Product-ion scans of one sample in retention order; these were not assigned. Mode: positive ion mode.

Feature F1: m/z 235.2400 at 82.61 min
Mass	relative abundance
118.1590	100
132.1212	6
136.0941	2
175.1431	4
178.2127	22
193.1015	14
217.2388	5
218.2375	3

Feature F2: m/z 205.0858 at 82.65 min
Mass	relative abundance
81.0725	2
85.0854	7
120.1043	2
121.0408	8
123.0659	3
145.9294	5
146.9680	14
149.0104	57
163.0369	100
164.0319	27
169.1368	5
187.1553	45
188.1443	48

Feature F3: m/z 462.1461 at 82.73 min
Mass	relative abundance
177.9954	3
290.1461	3
304.2822	2
377.1263	5
402.2886	5
404.2170	4
418.1578	3
426.2766	2
443.4406	6
444.5125	19
445.1413	100

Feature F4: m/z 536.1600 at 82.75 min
Mass	relative abundance
149.0446	32
167.0551	12
221.0838	8
223.0630	8
239.0943	5
281.0505	45
297.0828	2
299.0611	84
302.9083	7
304.9036	4
320.9187	14
322.9141	8
341.0171	6
344.9762	9
358.8430	8
359.0276	13
392.8500	3
415.0357	44
417.8562	42
433.8518	6
434.8591	8
451.8618	13
476.7580	19
476.8693	100
494.7720	2
494.8791	3
503.1070	10

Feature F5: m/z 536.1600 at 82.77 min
Mass	relative abundance
281.0240	23
417.8573	4
475.7921	4
476.8667	8
503.1273	37
517.6162	2
519.0934	100

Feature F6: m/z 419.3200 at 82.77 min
Mass	relative abundance
149.0230	27
335.8289	2
359.8319	3
360.8383	100
378.8491	3
419.3257	5

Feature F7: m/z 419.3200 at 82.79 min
Mass	relative abundance
127.0477	56
148.9447	13
167.0110	2
275.0654	100
293.1434	28
301.2054	2
309.3594	3
337.2592	2
359.1825	8
360.1403	3
361.1253	7
362.0120	2
375.3206	2
377.2191	4
401.2914	17
402.2739	7

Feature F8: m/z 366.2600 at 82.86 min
Mass	relative abundance
97.0931	11
132.9045	8
152.0778	10
157.0714	8
195.2194	8
196.1287	10
212.2076	7
221.2392	15
224.2300	7
235.1113	14
249.1152	8
250.1617	9
254.1822	16
255.1873	7
276.0155	9
279.0528	9
281.1707	20
281.9856	18
294.2119	10
295.3070	10
303.0171	11
304.9685	9
306.2178	62
307.0907	49
308.3643	19
309.2228	58
320.3171	7
323.2072	25
324.1550	33
326.7467	21
330.3508	9
331.0641	13
338.3909	10
348.3469	100
349.3386	91
350.2537	8

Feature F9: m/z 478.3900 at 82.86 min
Mass	relative abundance
263.9011	3
281.9121	2
304.9034	14
322.9140	29
360.8380	30
418.8557	7
419.8516	100
437.8606	3

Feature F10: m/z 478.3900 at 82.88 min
Mass	relative abundance
156.1435	8
179.0737	14
194.9052	11
197.1992	7
312.2308	7
337.3471	9
349.3062	12
351.3590	12
357.1960	7
360.9115	27
363.4447	8
372.2130	7
375.2876	9
377.2490	9
393.1136	35
394.0558	20
403.3148	7
404.2768	8
415.2532	22
416.3210	9
417.4848	16
418.1313	7
419.0817	35
419.8103	43
420.7962	26
432.6842	12
434.1834	10
435.2853	8
436.3985	16
442.4070	16
443.3841	39
459.4788	24
460.3926	75
461.3351	100
462.3096	36
470.0402	28

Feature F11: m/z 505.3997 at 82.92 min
Mass	relative abundance
174.0659	8
193.2026	6
255.2418	7
281.0694	9
282.0912	7
283.0308	17
323.2510	9
328.0590	14
329.1596	9
333.2432	6
343.2239	9
359.4183	11
375.0641	8
381.2916	7
386.9517	6
388.0652	13
403.4481	8
418.1976	6
420.0128	18
420.9177	24
423.3733	10
429.0869	7
433.4341	12
435.1146	8
445.3712	34
446.2563	10
447.3374	41
460.4543	7
461.2218	11
463.5382	20
469.3513	12
470.4488	14
477.3790	8
487.3745	100
488.3957	28
497.1804	37

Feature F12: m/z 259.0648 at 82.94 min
Mass	relative abundance
104.1391	11
116.1560	3
121.1043	7
128.1384	5
129.0897	3
148.8802	5
155.1127	4
157.1044	5
162.0783	85
163.0325	5
167.1017	4
170.1880	5
173.9640	8
174.9758	7
177.0609	4
180.0783	3
181.2270	5
185.1082	56
186.1904	6
196.2103	3
198.2062	55
200.1744	34
201.0815	9
202.0967	30
211.1790	5
214.2117	9
215.1574	16
216.1225	9
217.1779	49
217.9456	5
223.2407	4
226.2337	4
229.1919	49
240.2519	20
241.2414	100
242.1661	20

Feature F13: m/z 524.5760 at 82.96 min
Mass	relative abundance
419.8264	6
439.1741	12
440.1894	6
463.4921	5
464.2964	13
465.0725	13
466.2397	9
467.2708	7
478.5731	7
482.8374	5
489.5000	6
506.5888	100
507.5984	48
515.7798	5
516.4448	4

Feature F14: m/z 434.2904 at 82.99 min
Mass	relative abundance
127.1527	27
141.1644	44
142.1082	9
161.9748	9
178.0509	17
210.9149	10
276.2062	29
283.2798	10
289.1963	17
290.1674	35
301.8675	13
308.3172	15
320.9605	23
321.9888	18
323.0019	56
325.0162	33
331.3415	10
335.2474	29
345.2381	10
346.2088	10
348.9900	40
349.9811	17
373.2423	12
374.0805	35
375.2757	39
376.1283	58
377.2304	18
391.0964	10
392.1744	14
393.3287	13
398.2479	13
406.2333	14
416.2606	100
417.2561	82
418.1959	14
426.4779	12

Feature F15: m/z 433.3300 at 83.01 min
Mass	relative abundance
98.9840	100
117.9961	3
134.9034	4
140.0069	3
149.0231	15
154.1207	7
154.1745	4
208.9530	16
210.9498	27
219.2275	4
234.0029	4
234.0883	4
250.0862	4
351.7745	4
379.7418	4
392.8527	9
419.2527	3

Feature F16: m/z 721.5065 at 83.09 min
Mass	relative abundance
184.0562	14
455.3857	10
463.3662	17
469.2347	17
479.3759	12
482.4043	12
533.4900	9
537.4825	11
551.4982	22
553.5411	12
560.3080	12
580.5603	26
589.6338	11
595.4706	100
598.5533	11
605.2909	11
635.1704	20
636.1383	25
637.0236	34
647.3583	19
661.0431	33
661.7351	25
662.9010	44
663.6865	27
664.7343	12
676.6982	12
677.5685	15
678.4279	9
679.5736	21
685.4692	13
700.7236	14
702.8156	55
703.7456	100
704.7294	39
705.5575	25
708.3545	11

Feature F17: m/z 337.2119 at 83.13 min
Mass	relative abundance
105.0451	4
151.1693	6
165.0451	7
178.9521	19
181.1588	3
195.2289	4
198.1841	4
211.1134	8
222.2300	6
223.1398	5
227.1369	5
231.1670	3
237.0977	6
240.1037	5
249.2430	11
252.2440	5
253.0744	8
255.1640	5
265.3030	12
266.0425	5
274.0518	5
275.2982	7
276.0737	3
277.2344	29
278.0775	4
279.2184	16
280.1313	10
291.3419	12
293.1389	9
295.3220	15
301.3768	7
307.1906	6
309.3846	4
319.2967	100
320.2517	24
326.2690	3

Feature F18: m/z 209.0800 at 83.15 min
Mass	relative abundance
111.1423	3
123.1491	2
126.1301	3
135.1700	2
140.1501	2
148.1690	2
149.0065	84
149.8404	3
152.0954	13
163.2135	4
165.0947	3
167.0353	45
181.1890	5
191.0290	100
192.1443	9

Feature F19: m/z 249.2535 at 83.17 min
Mass	relative abundance
118.1225	37
132.1381	100
192.1377	4

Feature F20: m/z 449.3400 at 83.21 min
Mass	relative abundance
122.0768	4
136.9966	6
141.0504	16
142.1301	22
289.3222	11
290.3033	9
291.1742	17
292.1715	4
309.2438	13
339.2513	4
347.1715	7
349.3134	4
351.3341	4
354.0666	4
361.1486	8
364.0688	12
375.1950	8
385.2122	5
389.2414	27
390.1473	14
391.2718	24
392.1492	10
403.4540	16
405.3713	6
406.3187	5
408.3231	4
413.3053	13
414.4406	4
415.4574	6
416.2477	4
419.0775	8
420.3233	6
431.2966	100
432.3148	54
433.2256	13
440.7439	6

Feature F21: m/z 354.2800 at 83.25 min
Mass	relative abundance
103.0442	100
118.1173	49
175.0936	66
270.1013	2
294.2146	3
337.2837	34

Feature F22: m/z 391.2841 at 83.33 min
Mass	relative abundance
71.0899	12
113.0945	33
148.9733	95
166.9699	18
261.0540	22
279.1091	100
279.7173	3
373.2498	4

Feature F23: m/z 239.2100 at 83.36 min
Mass	relative abundance
124.1037	18
125.0613	5
126.0910	3
138.0856	14
139.0938	20
140.1033	8
164.1433	11
166.1573	17
167.1736	15
178.1617	4
179.0525	19
180.1527	2
181.1196	5
182.1531	37
195.0850	4
196.0929	26
197.0533	17
221.1881	100
222.1575	35

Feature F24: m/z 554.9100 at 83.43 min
Mass	relative abundance
270.3301	2
297.3521	3
301.1835	3
313.2898	5
314.2415	3
365.2234	2
371.1609	3
401.3647	2
422.3008	2
453.3681	2
467.4335	3
469.2333	4
470.3110	16
476.3985	3
494.3315	3
495.2025	6
496.5111	7
497.3711	8
509.7425	2
519.5630	5
536.5691	19
537.8390	100
538.8354	2
545.9885	2

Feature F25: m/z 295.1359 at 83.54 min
Mass	relative abundance
99.0063	3
113.1070	2
137.9906	3
139.1253	4
140.1135	17
154.0798	2
159.0990	2
178.2222	5
179.1010	3
181.2086	15
182.1991	6
193.2194	3
195.1971	5
196.2202	23
198.1973	2
207.1034	4
210.1221	2
215.0174	2
222.2009	5
223.2810	5
233.2040	2
235.1930	10
237.0882	18
238.1881	100
238.9013	4
249.2645	3
250.1356	3
253.1608	6
267.2221	2
277.2074	56
278.2156	34

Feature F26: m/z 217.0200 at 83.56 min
Mass	relative abundance
105.1007	5
115.1377	5
116.1328	4
129.1027	6
155.0929	8
157.1268	100
158.0283	23
159.1403	5
172.1196	3
173.1363	19
174.0246	5
175.0307	15
175.9726	76
185.1795	4
189.2331	10
199.1618	29

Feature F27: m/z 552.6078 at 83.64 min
Mass	relative abundance
296.3353	58
297.3661	21
300.3631	7
313.1703	13
496.3189	11
534.6730	100
535.6776	77

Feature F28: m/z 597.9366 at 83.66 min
Mass	relative abundance
233.1693	6
255.2046	6
371.3422	14
372.1358	6
397.3316	7
399.2659	6
424.5107	6
426.3599	8
465.3813	9
474.4692	8
477.5026	13
480.4597	7
492.1360	8
497.4847	9
498.5632	9
500.4961	6
509.4590	7
513.0506	39
519.9341	6
522.2911	11
525.4978	11
534.5591	10
535.6099	27
537.2151	27
538.1780	75
539.0067	12
540.3492	12
553.1284	16
554.2881	6
561.7081	11
562.5137	10
563.2609	9
564.7465	7
579.5606	41
580.4979	64
581.3959	100

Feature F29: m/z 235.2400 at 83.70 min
Mass	relative abundance
98.0984	2
118.0988	100
132.0983	6
138.1324	16
175.0470	5
178.1501	19
193.0287	12
217.1873	6
218.2596	3

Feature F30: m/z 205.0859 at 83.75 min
Mass	relative abundance
104.0939	9
105.0613	8
117.0102	2
129.0806	3
130.1429	2
133.1009	4
142.9607	5
145.0391	9
145.8098	4
147.0173	15
149.0044	100
162.1219	5
163.0117	64
163.9720	34
177.1358	12
177.9997	2
187.1742	38
188.1343	14

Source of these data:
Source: Homo sapiens
Mass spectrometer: LTQ Orbitrap Velos
This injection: time: 0 h; material: primary human airway epithelial cells; method: lipidomics, positive mode, LTQ Orbitrap Velos, HSS T3 column; treatment: icMERS-CoV infection; extract: MPLEx chloroform/methanol, organic phase
Title: Primary human airway epithelial cells lipidome response to an icMERS coronavirus
